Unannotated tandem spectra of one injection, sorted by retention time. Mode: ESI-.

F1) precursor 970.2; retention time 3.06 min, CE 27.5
952.2:100 786.1:35 952.9:28 737.2:23 777.1:9 349.3:5 953.6:4 787.0:4 737.9:4 745.9:4

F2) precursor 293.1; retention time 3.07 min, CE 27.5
249.0:100 250.1:7

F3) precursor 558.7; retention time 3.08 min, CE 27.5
293.1:100 428.0:14 541.3:7 542.1:6 540.2:5 249.0:4 539.1:3 513.9:3 515.1:3 496.1:3

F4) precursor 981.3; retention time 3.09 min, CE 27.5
797.7:100 796.9:93 972.0:72 963.8:70 349.3:33 788.2:30 684.5:29 745.4:29 972.9:25 962.8:25

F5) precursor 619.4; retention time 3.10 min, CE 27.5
575.5:100 576.4:34 226.0:30 208.1:21 211.1:17 409.2:17 601.3:16 375.1:13 505.3:11 448.2:7

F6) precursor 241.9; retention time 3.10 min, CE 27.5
224.9:100

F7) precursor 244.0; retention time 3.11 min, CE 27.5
226.9:100 225.9:6 228.0:2

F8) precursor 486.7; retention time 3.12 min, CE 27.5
241.9:100 244.0:47 243.0:35 224.9:6 227.0:3 226.0:2

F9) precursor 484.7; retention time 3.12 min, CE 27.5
242.0:100 225.0:6

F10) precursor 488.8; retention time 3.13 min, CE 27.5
244.0:100 243.0:18 241.9:18 244.9:16 227.0:6 226.3:1

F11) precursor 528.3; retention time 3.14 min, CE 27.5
366.2:100 334.1:33 367.1:16 508.9:11 510.1:7 300.2:7 335.1:6 511.0:5 390.1:4 301.3:3

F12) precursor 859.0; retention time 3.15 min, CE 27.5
747.6:100 748.4:23

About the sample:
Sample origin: Rattus norvegicus
Mass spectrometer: Thermo Q Exactive Orbitrap
This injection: method: negative mode, reversed phase C18-PFP; material: brain tissue; chromatography: Reversed phase; ACE Excel 2 C18-PFP (100 x 2.1mm, 2um)
Project: Cocaine administration and withdrawal
